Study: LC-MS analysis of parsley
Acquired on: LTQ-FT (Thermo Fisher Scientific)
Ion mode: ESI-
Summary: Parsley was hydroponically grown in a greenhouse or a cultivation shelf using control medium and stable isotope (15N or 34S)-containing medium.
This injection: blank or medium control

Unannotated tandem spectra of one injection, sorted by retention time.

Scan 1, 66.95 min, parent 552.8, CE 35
# strong (above 10% of base peak)
203.9,219.9,222.0,456.2,457.3,514.3,516.0,516.6
# weak (below 10%)
168.8,338.5,449.3,484.7,506.4,508.4

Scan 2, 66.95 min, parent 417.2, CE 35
# strong (above 10% of base peak)
230.2,335.5,345.1,349.2,353.3,354.5,364.1,371.3,379.0,381.3,399.0,400.0
# weak (below 10%)
243.4,301.2

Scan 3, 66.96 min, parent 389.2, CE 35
# strong (above 10% of base peak)
275.3,289.3,343.3,346.1,353.2,371.3
# weak (below 10%)
185.2,199.1,292.7,321.1,325.2,326.8,372.4,373.7

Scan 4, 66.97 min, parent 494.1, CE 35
# strong (above 10% of base peak)
447.6,448.3,455.2,456.2,457.2,458.3,476.0
# weak (below 10%)
207.1,219.9,368.1,377.4,409.0,434.2,445.2

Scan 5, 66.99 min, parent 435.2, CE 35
# strong (above 10% of base peak)
191.1,321.0,335.2,337.2,339.1,353.5,361.4,371.2,389.2,391.0,399.3,400.4,417.1,417.9

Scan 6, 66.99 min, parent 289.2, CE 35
# strong (above 10% of base peak)
271.2

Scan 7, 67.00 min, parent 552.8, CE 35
# strong (above 10% of base peak)
203.8,221.7,454.2,456.3,457.3,506.3,514.3,516.2
# weak (below 10%)
222.9,279.9,352.3,479.1,517.4,544.1

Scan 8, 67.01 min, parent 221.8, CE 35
# strong (above 10% of base peak)
177.1,203.9,221.9
# weak (below 10%)
121.2,135.0,164.8,175.9,177.8,184.0,192.2,202.1,205.0,206.2,207.3

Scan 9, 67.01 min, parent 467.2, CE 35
# strong (above 10% of base peak)
221.9,369.4,371.3,378.5,407.0,420.6,421.3,423.3,449.3,450.3
# weak (below 10%)
363.4,393.0,431.6,447.7

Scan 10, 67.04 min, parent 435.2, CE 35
# strong (above 10% of base peak)
307.5,329.1,335.1,339.5,348.8,361.1,367.0,371.3,372.2,373.5,389.2,399.3,417.2,421.4

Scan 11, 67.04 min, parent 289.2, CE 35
# strong (above 10% of base peak)
271.2
# weak (below 10%)
273.3

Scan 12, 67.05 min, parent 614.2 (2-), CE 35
# strong (above 10% of base peak)
274.8,497.4,528.9,549.3,560.6,568.1,586.2,595.1,595.7,597.0,616.0
# weak (below 10%)
313.0,546.0,577.7

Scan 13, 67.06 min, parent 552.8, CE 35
# strong (above 10% of base peak)
221.9,456.3,514.3,516.3,534.7
# weak (below 10%)
202.9,203.9,219.9,457.3,509.0,510.3,510.9,512.4,531.1

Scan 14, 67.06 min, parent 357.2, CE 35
# strong (above 10% of base peak)
311.1,339.3
# weak (below 10%)
169.0,257.3,269.6,271.4,283.2,288.9,312.0,321.3,322.0,323.2,340.9,341.6

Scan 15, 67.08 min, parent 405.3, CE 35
# strong (above 10% of base peak)
341.4,359.2
# weak (below 10%)
275.3,369.3,370.1,387.3,388.0,391.1

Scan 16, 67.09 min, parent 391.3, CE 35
# strong (above 10% of base peak)
327.4,345.2,346.0,373.2
# weak (below 10%)
146.8,213.4,263.4,313.4,337.4,341.2,347.1,355.2,365.8,373.8

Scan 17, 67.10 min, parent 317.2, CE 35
# strong (above 10% of base peak)
299.2
# weak (below 10%)
270.9,273.0,301.4

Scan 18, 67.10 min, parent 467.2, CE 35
# strong (above 10% of base peak)
403.4,420.9,423.5,449.2,450.2,452.3
# weak (below 10%)
366.2,368.3,379.2,380.1,406.3,410.0,421.6,438.6

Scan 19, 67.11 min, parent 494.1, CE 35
# strong (above 10% of base peak)
455.5,456.3,457.3,458.3
# weak (below 10%)
382.4,398.3,409.9,412.2,447.6,448.2,449.3

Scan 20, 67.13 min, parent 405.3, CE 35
# strong (above 10% of base peak)
341.3,359.2
# weak (below 10%)
315.3,359.8,361.1,369.0,370.1,387.3,399.4

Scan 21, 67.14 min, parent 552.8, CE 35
# strong (above 10% of base peak)
221.9,456.2,535.1
# weak (below 10%)
203.9,452.4,457.3,484.7,506.3,507.5,508.9,514.3,516.1,517.1,534.2

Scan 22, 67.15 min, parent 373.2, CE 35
# strong (above 10% of base peak)
327.1,329.1,337.2,355.3
# weak (below 10%)
237.3,259.2,273.4,289.1,311.4,328.5,338.3,339.4,356.1,357.3

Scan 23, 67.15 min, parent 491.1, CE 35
# strong (above 10% of base peak)
445.3,454.2,455.3
# weak (below 10%)
444.6,447.0,452.2,456.3,473.1

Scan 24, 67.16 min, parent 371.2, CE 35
# strong (above 10% of base peak)
335.3,353.3
# weak (below 10%)
197.2,241.2,271.3,279.2,303.1,309.2,311.2,325.2,327.2,336.2,337.4,355.4

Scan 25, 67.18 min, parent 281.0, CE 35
# strong (above 10% of base peak)
209.1,236.9,263.1,265.2
# weak (below 10%)
114.9,157.1,207.9,223.0,225.1,234.7,245.2,261.3,264.1,281.0

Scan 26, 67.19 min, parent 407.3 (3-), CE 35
# strong (above 10% of base peak)
292.8,310.9,311.9,343.1,361.1,389.3
# weak (below 10%)
241.7,277.1,329.3,341.3,345.3,360.2,369.8,371.1

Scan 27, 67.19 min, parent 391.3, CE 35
# strong (above 10% of base peak)
327.4,345.3,373.1
# weak (below 10%)
255.2,285.0,298.9,302.3,323.0,328.9,329.6,337.1,349.1,357.6

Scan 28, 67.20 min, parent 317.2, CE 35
# strong (above 10% of base peak)
299.3
# weak (below 10%)
271.1,301.3

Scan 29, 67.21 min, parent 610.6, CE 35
# strong (above 10% of base peak)
500.3,514.4,519.9,526.0,542.0,564.0,564.6,565.4,566.5,574.5,591.2,592.4,593.0,610.7

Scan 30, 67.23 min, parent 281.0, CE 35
# strong (above 10% of base peak)
231.1,236.9,237.5,263.2,265.1
# weak (below 10%)
179.3,183.1,187.2,193.1,214.8,235.1,241.3,245.0,281.1

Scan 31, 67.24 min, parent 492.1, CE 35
# strong (above 10% of base peak)
445.4,454.2,455.2,456.3
# weak (below 10%)
407.0,446.4,474.1

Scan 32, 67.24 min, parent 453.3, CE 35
# strong (above 10% of base peak)
407.3
# weak (below 10%)
379.5,409.7,417.3,434.8,435.7,439.6

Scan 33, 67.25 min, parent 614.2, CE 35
# strong (above 10% of base peak)
330.9,457.8,489.6,498.8,518.0,540.1,546.0,552.6,554.3,569.2,595.5,596.3,597.0
# weak (below 10%)
594.5

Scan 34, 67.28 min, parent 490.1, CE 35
# strong (above 10% of base peak)
454.3
# weak (below 10%)
452.1

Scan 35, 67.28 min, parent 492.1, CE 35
# strong (above 10% of base peak)
445.4,454.2,455.3,456.3
# weak (below 10%)
406.9,446.7,474.1

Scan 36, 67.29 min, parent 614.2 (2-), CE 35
# strong (above 10% of base peak)
428.3,459.4,463.5,482.9,485.0,499.5,518.2,546.5,568.1,574.7,578.4,595.1,595.9,597.4

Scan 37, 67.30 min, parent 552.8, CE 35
# strong (above 10% of base peak)
203.9,221.9,363.2,456.3,457.5,506.5,507.4,514.0,516.2,534.4
# weak (below 10%)
219.7,343.0,454.6,497.9

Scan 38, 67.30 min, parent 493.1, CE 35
# strong (above 10% of base peak)
446.6,454.3,455.7,456.4,457.3
# weak (below 10%)
425.1,431.2,447.5,469.9,475.0

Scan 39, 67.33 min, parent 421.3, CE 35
# strong (above 10% of base peak)
323.4,325.3,339.3,357.4,375.1,403.2
# weak (below 10%)
145.3,283.4,310.0,343.2,347.5,384.1,385.3,417.3

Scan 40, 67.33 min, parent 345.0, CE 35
# strong (above 10% of base peak)
281.0,327.3
# weak (below 10%)
300.7,309.3,326.6,328.4

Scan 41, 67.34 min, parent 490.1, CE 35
# strong (above 10% of base peak)
454.2
# weak (below 10%)
443.3,444.2,445.2,452.4,469.4

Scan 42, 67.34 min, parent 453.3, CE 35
# strong (above 10% of base peak)
407.3,435.2
# weak (below 10%)
200.8,396.3,405.9,434.2,439.5

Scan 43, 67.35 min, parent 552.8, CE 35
# strong (above 10% of base peak)
203.8,221.9,456.3,506.4,514.2,516.2
# weak (below 10%)
219.8,449.5,457.3,507.2,517.3,532.2,535.0,537.1

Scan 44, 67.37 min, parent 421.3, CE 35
# strong (above 10% of base peak)
325.4,339.4,341.4,353.1,357.3,375.2,403.4,405.2
# weak (below 10%)
321.2,327.3,358.1,365.0,386.4,412.0

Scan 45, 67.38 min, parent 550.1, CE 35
# strong (above 10% of base peak)
201.8,219.8,453.7,454.3,514.3
# weak (below 10%)
199.9,442.0,460.2,476.4,496.4,505.2,511.6,531.6,532.2

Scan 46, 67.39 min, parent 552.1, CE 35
# strong (above 10% of base peak)
204.0,221.9,454.2,456.3,506.2,514.3,516.2,533.8
# weak (below 10%)
219.7,400.0,477.7,478.6,484.1,534.6

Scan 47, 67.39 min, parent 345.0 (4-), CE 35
# strong (above 10% of base peak)
281.1,327.2
# weak (below 10%)
283.3,300.9,309.3,326.3

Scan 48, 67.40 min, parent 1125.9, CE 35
# strong (above 10% of base peak)
1125.7

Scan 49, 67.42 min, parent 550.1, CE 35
# strong (above 10% of base peak)
201.8,219.9,454.4,513.8,514.4
# weak (below 10%)
166.9,305.8,373.2,406.1,452.3,512.3,531.8,533.2,550.1

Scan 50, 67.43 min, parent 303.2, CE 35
# strong (above 10% of base peak)
285.2

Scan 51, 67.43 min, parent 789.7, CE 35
# strong (above 10% of base peak)
459.0,495.3,543.4,563.3,628.8,657.8,661.7,665.3,722.5,762.8,771.2,772.0,781.1,789.8

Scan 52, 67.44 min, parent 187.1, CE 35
# strong (above 10% of base peak)
59.0,143.0,168.9
# weak (below 10%)
125.1,141.1,170.9

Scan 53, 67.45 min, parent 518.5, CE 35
# strong (above 10% of base peak)
455.3,471.6,472.3,475.3,482.1,483.3,503.3
# weak (below 10%)
375.1,399.8,447.2,464.2,480.2,500.3,509.2

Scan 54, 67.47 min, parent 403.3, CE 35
# strong (above 10% of base peak)
339.4,357.1,385.3
# weak (below 10%)
203.3,259.4,261.3,275.4,287.1,307.2,311.2,329.3,341.5,367.0,383.8

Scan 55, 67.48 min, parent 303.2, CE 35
# strong (above 10% of base peak)
285.3
# weak (below 10%)
287.3

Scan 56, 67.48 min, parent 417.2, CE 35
# strong (above 10% of base peak)
335.4,353.1,355.7,371.1,372.8,381.2,399.4
# weak (below 10%)
132.8,185.3,229.0,275.3,373.9,382.1,407.5

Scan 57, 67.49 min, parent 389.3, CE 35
# strong (above 10% of base peak)
247.4,289.3,343.3,353.4,371.3,372.4
# weak (below 10%)
205.2,219.0,227.4,261.3,273.1,275.1,293.2,327.6

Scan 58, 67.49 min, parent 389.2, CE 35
# strong (above 10% of base peak)
289.2,343.3,371.2,372.4
# weak (below 10%)
173.0,247.2,271.0,275.0,294.2,311.3,327.2,329.3,353.3,355.6

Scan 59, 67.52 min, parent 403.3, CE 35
# strong (above 10% of base peak)
339.4,357.1,367.2,385.3
# weak (below 10%)
213.1,281.0,289.0,312.1,329.1,341.5,359.4,368.4,395.3,397.7

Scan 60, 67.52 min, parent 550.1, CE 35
# strong (above 10% of base peak)
203.8,221.9,455.2,456.2,516.2,534.3
# weak (below 10%)
220.1,281.8,327.1,331.2,493.8,508.3,514.0,535.1

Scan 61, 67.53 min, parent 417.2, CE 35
# strong (above 10% of base peak)
335.3,353.2,371.2,373.2,379.4,399.2
# weak (below 10%)
217.1,251.1,298.9,345.3,348.8,370.5,381.2,401.3

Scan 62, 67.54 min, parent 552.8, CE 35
# strong (above 10% of base peak)
203.8,219.9,221.9,456.3,457.3,506.6,514.2,516.1,534.2
# weak (below 10%)
204.7,475.0,486.0,517.2,539.6

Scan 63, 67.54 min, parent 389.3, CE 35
# strong (above 10% of base peak)
185.3,289.4,292.9,343.2,353.5,370.8,371.5,372.4
# weak (below 10%)
261.2,275.2,320.9,327.5,355.3,373.3

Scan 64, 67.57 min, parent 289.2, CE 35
# strong (above 10% of base peak)
271.2

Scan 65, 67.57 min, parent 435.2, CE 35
# strong (above 10% of base peak)
251.3,255.5,285.4,337.7,339.3,353.5,363.4,367.0,371.0,389.1,391.3,399.2,417.6
# weak (below 10%)
243.0

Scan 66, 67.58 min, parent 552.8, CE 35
# strong (above 10% of base peak)
203.8,221.9,454.7,456.3,457.3,514.3,516.2
# weak (below 10%)
219.8,484.4,485.0,507.0,515.5,530.5,535.2

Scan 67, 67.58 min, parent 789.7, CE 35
# strong (above 10% of base peak)
458.5,459.3,535.1,571.4,656.5,707.1,721.3,743.3,744.3,746.2,753.2,771.2,772.7,779.6

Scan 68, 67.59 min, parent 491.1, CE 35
# strong (above 10% of base peak)
445.4,454.3,455.2
# weak (below 10%)
444.3,456.3,473.0,482.9

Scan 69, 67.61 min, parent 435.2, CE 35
# strong (above 10% of base peak)
303.1,309.4,335.4,339.3,353.3,371.5,388.9,391.3,399.8,400.5,417.2,418.2,421.0
# weak (below 10%)
273.1

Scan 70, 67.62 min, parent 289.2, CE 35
# strong (above 10% of base peak)
271.3
# weak (below 10%)
273.3

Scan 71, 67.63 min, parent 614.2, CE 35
# strong (above 10% of base peak)
253.3,265.8,312.3,389.1,403.1,525.6,545.9,547.0,553.9,581.2,595.5,596.5,604.4,613.9

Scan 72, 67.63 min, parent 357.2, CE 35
# strong (above 10% of base peak)
311.0,339.2,341.3
# weak (below 10%)
185.1,229.3,241.2,243.2,257.2,271.2,285.2,295.2,299.3,313.3,323.4

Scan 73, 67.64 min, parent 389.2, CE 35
# strong (above 10% of base peak)
261.3,289.3,293.0,343.1,345.7,371.3,372.4,373.5
# weak (below 10%)
247.3,275.2,301.2,315.5,327.3,361.2

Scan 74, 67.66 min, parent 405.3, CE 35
# strong (above 10% of base peak)
341.3,359.3
# weak (below 10%)
387.3

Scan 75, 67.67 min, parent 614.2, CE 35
# strong (above 10% of base peak)
441.9,469.4,471.4,477.5,500.3,523.4,546.7,559.5,568.2,569.0,595.1,596.4,605.3,606.0

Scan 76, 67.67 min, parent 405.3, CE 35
# strong (above 10% of base peak)
293.1,311.0,342.4,360.2,388.9
# weak (below 10%)
291.0,347.4,361.2,363.0,368.1,370.3,371.1,372.3,379.0

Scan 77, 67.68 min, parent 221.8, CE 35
# strong (above 10% of base peak)
177.9,203.9,205.2
# weak (below 10%)
108.8,135.0,148.9,163.1,175.2,177.1,200.0,206.4,221.8

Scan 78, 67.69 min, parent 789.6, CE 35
# strong (above 10% of base peak)
458.2,459.5,480.2,546.4,614.0,621.8,681.2,693.0,733.1,746.1,753.4,762.6,771.1,772.1

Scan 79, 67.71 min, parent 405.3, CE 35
# strong (above 10% of base peak)
341.3,359.3
# weak (below 10%)
370.4,387.2,388.1

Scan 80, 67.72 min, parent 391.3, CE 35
# strong (above 10% of base peak)
327.5,345.3,373.1
# weak (below 10%)
304.0,319.2,329.4,331.2,333.1,337.4,347.5,372.2,374.0,375.4,385.0

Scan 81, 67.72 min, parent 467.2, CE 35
# strong (above 10% of base peak)
207.1,399.3,420.5,421.2,422.0,423.3,429.1,430.1,431.4,443.8,449.5,450.5
# weak (below 10%)
372.9,407.0

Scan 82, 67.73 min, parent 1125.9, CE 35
# strong (above 10% of base peak)
465.1,890.8,1066.0,1108.4

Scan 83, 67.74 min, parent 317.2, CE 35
# strong (above 10% of base peak)
299.3
# weak (below 10%)
271.0,301.4

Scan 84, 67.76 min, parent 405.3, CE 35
# strong (above 10% of base peak)
293.0,311.0,329.5,343.3,361.2,363.4,389.3
# weak (below 10%)
162.9,271.0,312.0,351.3,371.2,390.1

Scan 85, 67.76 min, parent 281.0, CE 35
# strong (above 10% of base peak)
167.0,235.1,237.1,263.1,265.1
# weak (below 10%)
195.4,218.1,223.0,239.6,240.9,245.7,247.4,253.2,261.1

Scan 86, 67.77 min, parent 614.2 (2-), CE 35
# strong (above 10% of base peak)
263.6,481.1,526.0,553.8,568.0,578.1,582.9,596.0,596.9,616.0,632.9
# weak (below 10%)
200.2,501.7,546.1

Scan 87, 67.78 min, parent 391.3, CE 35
# strong (above 10% of base peak)
327.2,345.2,373.4
# weak (below 10%)
224.9,259.2,317.2,323.2,331.5,347.0,348.1,348.8,355.1,372.5,385.0

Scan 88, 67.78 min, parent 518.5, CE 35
# strong (above 10% of base peak)
446.2,472.3,482.1
# weak (below 10%)
238.0,444.4,447.5,453.4,455.0,474.4,480.1,483.2,499.9,501.0,502.8

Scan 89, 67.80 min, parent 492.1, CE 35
# strong (above 10% of base peak)
445.4,454.2,455.4,456.3
# weak (below 10%)
407.0,446.2,474.4

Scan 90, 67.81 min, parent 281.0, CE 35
# strong (above 10% of base peak)
234.9,236.9,263.0,265.1
# weak (below 10%)
96.6,131.2,149.2,219.3,223.0,224.3,239.0,240.9,253.3,281.2

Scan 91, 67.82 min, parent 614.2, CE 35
# strong (above 10% of base peak)
369.3,476.5,502.6,517.9,546.3,554.1,568.2,570.7,577.4,588.2,595.9,596.6
# weak (below 10%)
459.2,578.5
